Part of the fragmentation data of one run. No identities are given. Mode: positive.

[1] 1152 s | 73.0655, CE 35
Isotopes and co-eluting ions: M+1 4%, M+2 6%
```
	(53.0030, 9%)
	(55.0551, 7%)
	(56.8291, 3%)
	(73.0655, 100%)
```

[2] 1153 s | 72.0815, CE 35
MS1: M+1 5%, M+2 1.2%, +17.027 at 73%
```
	(53.0031, 1%)
	(55.0187, 3%)
	(55.0551, 3%)
	(70.0039, 1%)
	(72.0815, 100%)
```

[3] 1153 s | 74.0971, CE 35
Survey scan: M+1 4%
```
	(56.0504, 1%)
	(74.0972, 100%)
```

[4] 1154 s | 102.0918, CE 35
```
	(58.0660, 34%)
	(72.0816, 14%)
	(74.0971, 100%)
	(102.0918, 15%)
```

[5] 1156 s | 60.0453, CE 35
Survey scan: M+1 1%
```
	(59.0613, 9%)
	(60.0453, 100%)
	(60.0817, 2%)
```

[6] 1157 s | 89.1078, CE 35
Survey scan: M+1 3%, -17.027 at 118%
```
	(72.0451, 5%)
	(72.0816, 100%)
```

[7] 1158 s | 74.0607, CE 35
```
	(73.0655, 4%)
	(74.0608, 96%)
	(74.0972, 100%)
```

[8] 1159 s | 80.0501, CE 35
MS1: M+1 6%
```
	(53.0395, 2%)
	(63.9987, 1%)
	(80.0502, 100%)
```

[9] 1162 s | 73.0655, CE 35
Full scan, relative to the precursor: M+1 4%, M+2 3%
```
	(51.0380, 3%)
	(53.0031, 16%)
	(54.2415, 3%)
	(55.0551, 5%)
	(56.6192, 2%)
	(63.4727, 3%)
	(73.0655, 100%)
```

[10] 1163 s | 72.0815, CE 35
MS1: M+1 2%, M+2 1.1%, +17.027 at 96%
```
	(53.0032, 1%)
	(55.0187, 3%)
	(55.0551, 2%)
	(72.0815, 100%)
```

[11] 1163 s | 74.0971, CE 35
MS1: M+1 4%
```
	(56.0504, 1%)
	(74.0972, 100%)
```

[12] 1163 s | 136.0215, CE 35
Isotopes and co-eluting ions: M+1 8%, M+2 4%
```
	(59.0501, 3%)
	(81.0708, 2%)
	(91.0546, 1%)
	(93.0704, 3%)
	(95.0859, 1%)
	(136.0216, 100%)
```

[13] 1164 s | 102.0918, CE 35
```
	(58.0660, 31%)
	(72.0815, 20%)
	(74.0607, 6%)
	(74.0971, 100%)
	(102.0919, 18%)
```

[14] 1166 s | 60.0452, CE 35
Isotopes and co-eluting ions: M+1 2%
```
	(59.0613, 6%)
	(60.0453, 100%)
	(60.0817, 1%)
```

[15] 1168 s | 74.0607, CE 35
```
	(56.0505, 1%)
	(67.0245, 1%)
	(74.0608, 100%)
```

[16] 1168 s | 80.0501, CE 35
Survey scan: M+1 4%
```
	(53.0395, 2%)
	(63.9986, 1%)
	(80.0501, 100%)
```

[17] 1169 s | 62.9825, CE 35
```
	(53.0736, 1%)
	(62.9826, 100%)
```

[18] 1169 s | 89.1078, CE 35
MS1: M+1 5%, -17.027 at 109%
```
	(72.0451, 3%)
	(72.0815, 100%)
	(73.0848, 2%)
```

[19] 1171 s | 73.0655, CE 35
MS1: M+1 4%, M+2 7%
```
	(53.0031, 8%)
	(54.5067, 3%)
	(55.0552, 5%)
	(55.9527, 3%)
	(61.0444, 3%)
	(71.2927, 4%)
	(73.0655, 100%)
```

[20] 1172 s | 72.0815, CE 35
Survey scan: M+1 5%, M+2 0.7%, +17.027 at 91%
```
	(53.0030, 1%)
	(55.0186, 1%)
	(55.0551, 1%)
	(72.0815, 100%)
```

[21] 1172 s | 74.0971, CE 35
```
	(56.0505, 1%)
	(66.0917, 1%)
	(74.0972, 100%)
```

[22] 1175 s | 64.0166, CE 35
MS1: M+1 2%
```
	(50.0442, 87%)
	(51.0891, 100%)
	(56.1385, 97%)
	(56.1881, 92%)
	(62.2289, 89%)
```

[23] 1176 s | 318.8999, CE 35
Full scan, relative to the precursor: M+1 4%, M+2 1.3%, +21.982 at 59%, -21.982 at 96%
```
	(128.9536, 100%)
	(234.9186, 7%)
	(274.9096, 5%)
```

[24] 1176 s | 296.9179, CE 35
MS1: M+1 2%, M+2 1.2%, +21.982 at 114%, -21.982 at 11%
```
	(128.9536, 100%)
	(234.9177, 7%)
```

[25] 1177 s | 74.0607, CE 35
```
	(56.0504, 1%)
	(74.0608, 100%)
```

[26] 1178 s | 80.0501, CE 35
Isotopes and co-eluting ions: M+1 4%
```
	(53.0395, 1%)
	(63.9986, 1%)
	(80.0501, 100%)
```

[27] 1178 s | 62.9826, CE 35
```
	(55.5873, 2%)
	(62.9826, 100%)
```

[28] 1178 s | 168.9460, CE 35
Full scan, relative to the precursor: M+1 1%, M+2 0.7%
```
	(128.9536, 100%)
```

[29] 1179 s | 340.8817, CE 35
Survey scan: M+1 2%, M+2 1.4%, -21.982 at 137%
```
	(128.9537, 100%)
	(234.9177, 9%)
```

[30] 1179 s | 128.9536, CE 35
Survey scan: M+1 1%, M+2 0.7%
```
	(62.9826, 22%)
	(120.6952, 1%)
	(128.9536, 100%)
```

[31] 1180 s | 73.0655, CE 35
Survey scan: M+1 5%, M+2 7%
```
	(53.0031, 5%)
	(55.0550, 4%)
	(69.0387, 2%)
	(73.0655, 100%)
```

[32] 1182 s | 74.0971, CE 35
```
	(73.0656, 4%)
	(73.0849, 1%)
	(74.0608, 100%)
	(74.0972, 71%)
```

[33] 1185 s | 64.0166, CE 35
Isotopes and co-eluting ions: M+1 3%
```
	(50.6088, 89%)
	(51.2776, 98%)
	(54.5266, 91%)
	(56.6606, 90%)
	(57.8454, 86%)
	(59.0272, 100%)
	(60.4422, 88%)
	(60.7009, 100%)
	(60.8093, 85%)
	(62.0374, 95%)
```

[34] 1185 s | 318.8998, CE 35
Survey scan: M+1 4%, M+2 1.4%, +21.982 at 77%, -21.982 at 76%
```
	(128.9536, 100%)
	(234.9176, 6%)
	(274.9101, 5%)
```

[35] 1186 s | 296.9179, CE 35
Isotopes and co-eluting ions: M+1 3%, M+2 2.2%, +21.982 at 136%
```
	(128.9536, 100%)
	(234.9177, 9%)
```

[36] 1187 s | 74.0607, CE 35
```
	(53.0030, 1%)
	(74.0608, 100%)
```

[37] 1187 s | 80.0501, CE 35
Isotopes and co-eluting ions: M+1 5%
```
	(53.0395, 1%)
	(63.9986, 1%)
	(80.0501, 100%)
```

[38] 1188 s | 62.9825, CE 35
```
	(60.3589, 2%)
	(62.9826, 100%)
```

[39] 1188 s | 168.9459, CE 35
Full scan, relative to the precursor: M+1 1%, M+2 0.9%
```
	(128.9537, 100%)
```

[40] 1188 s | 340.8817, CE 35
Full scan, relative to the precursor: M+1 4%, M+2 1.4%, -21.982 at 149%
```
	(128.9536, 100%)
	(234.9176, 9%)
```

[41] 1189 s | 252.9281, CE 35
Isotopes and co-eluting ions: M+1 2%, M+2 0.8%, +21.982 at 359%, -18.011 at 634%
```
	(128.9536, 100%)
```

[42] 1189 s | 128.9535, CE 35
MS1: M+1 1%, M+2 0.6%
```
	(57.9495, 1%)
	(62.9826, 21%)
	(128.9536, 100%)
```

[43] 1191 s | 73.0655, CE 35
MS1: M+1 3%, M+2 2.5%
```
	(53.0032, 11%)
	(73.0657, 100%)
```

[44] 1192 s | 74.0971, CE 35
```
	(56.0504, 1%)
	(74.0971, 100%)
```

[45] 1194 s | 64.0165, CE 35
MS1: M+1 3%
```
	(53.8583, 100%)
```

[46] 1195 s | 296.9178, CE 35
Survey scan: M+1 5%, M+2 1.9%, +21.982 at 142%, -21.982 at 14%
```
	(128.9536, 100%)
	(234.9175, 8%)
```

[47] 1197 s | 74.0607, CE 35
```
	(53.0031, 1%)
	(56.0503, 1%)
	(57.0457, 1%)
	(74.0608, 100%)
```

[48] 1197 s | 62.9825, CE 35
```
	(50.4769, 3%)
	(62.9826, 100%)
```

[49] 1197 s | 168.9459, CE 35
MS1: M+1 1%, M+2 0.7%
```
	(62.9825, 2%)
	(128.9536, 100%)
```

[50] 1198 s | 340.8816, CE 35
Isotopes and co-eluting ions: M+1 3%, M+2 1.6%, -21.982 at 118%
```
	(128.9536, 100%)
	(234.9176, 8%)
```

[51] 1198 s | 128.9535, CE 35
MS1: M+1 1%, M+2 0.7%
```
	(61.9747, 1%)
	(62.9826, 22%)
	(128.9536, 100%)
```

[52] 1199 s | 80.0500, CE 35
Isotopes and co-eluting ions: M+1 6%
```
	(53.0395, 2%)
	(63.9986, 1%)
	(80.0501, 100%)
```

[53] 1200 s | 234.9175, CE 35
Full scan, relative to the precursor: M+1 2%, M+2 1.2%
```
	(128.9536, 100%)
```

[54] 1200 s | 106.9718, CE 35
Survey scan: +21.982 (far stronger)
```
	(53.9112, 3%)
	(62.9826, 100%)
	(89.1362, 4%)
	(90.2365, 4%)
```

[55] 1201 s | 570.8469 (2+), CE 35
```
	(128.9536, 100%)
	(234.9179, 4%)
	(340.8822, 15%)
	(358.8917, 3%)
	(446.8463, 85%)
	(464.8562, 5%)
	(764.7323, 6%)
```

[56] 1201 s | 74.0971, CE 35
```
	(56.0505, 2%)
	(74.0971, 100%)
```

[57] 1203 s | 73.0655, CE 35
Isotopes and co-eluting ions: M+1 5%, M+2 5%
```
	(53.0030, 6%)
	(53.6310, 3%)
	(63.4698, 4%)
	(65.0901, 4%)
	(68.6277, 4%)
	(73.0656, 100%)
```

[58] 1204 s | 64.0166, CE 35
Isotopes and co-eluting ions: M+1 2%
```
	(62.9826, 100%)
```

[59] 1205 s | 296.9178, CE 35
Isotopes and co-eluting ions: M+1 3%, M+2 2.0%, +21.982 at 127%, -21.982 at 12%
```
	(128.9536, 100%)
	(234.9175, 9%)
```

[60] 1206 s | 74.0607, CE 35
```
	(53.0030, 1%)
	(74.0608, 100%)
```

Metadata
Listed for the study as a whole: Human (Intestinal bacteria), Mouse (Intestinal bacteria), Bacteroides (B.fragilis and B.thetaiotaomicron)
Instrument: Thermo Q-Exactive HF
Sample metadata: method: HILIC-HRMS; treatment: 13C-labelled inulin tracer; material: microbial cells; time: 24 h; sample source: Human feces
Title: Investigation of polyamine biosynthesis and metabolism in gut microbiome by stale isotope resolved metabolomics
